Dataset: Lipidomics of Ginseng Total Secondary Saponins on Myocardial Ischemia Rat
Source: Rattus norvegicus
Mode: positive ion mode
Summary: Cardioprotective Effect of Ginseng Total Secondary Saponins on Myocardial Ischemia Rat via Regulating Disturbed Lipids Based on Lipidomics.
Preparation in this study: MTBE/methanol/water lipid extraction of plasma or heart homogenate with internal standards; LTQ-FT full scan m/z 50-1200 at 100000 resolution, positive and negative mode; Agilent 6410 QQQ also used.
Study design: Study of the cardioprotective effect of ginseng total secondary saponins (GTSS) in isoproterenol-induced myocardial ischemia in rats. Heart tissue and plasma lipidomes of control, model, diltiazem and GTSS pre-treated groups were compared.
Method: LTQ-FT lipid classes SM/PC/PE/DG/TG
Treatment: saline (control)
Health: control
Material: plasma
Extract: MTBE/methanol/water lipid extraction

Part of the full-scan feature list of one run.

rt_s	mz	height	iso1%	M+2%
561	550.387	8.4e4	33	-
561	572.368	7.1e3	-	-
562	425.215	5.2e3	-	-
570	510.392	1.3e4	31	-
571	538.387	5.9e4	-	-
571	403.233	5.1e3	-	-
572	560.369	1.5e4	39	-
572	717.466	6.9e3	-	-
572	546.353	6.2e3	-	-
572	508.376	5.7e3	-	-
572	532.374	4.8e3	-	-
578	539.390	1.6e4	-	-
580	425.215	8.0e3	-	-
588	717.467	1.2e4	30	-
589	701.493	1.4e5	40	6
589	814.577	1.1e5	51	10
589	546.353	2.0e4	-	-
589	927.662	1.8e4	65	-
589	830.551	1.1e4	-	-
589	560.369	6.5e3	-	-
590	518.322	7.6e3	-	-
594	809.623	4.3e3	-	-
599	425.214	6.4e3	-	-
603	439.133	1.9e4	-	-
603	654.331	1.7e4	38	-
603	705.343	9.8e3	37	-
603	441.132	5.6e3	-	-
605	552.402	2.5e4	35	-
607	425.215	4.8e3	-	-
609	876.661	4.2e3	-	-
611	832.635	5.2e3	-	-
613	552.402	1.1e4	-	-
613	788.608	4.1e3	-	-
614	578.418	4.4e4	33	-
614	496.340	1.2e4	-	-
614	717.467	5.4e3	-	-
615	814.577	7.5e4	45	8
615	524.371	3.5e4	-	-
615	703.500	1.2e4	-	-
615	546.353	1.1e4	-	-
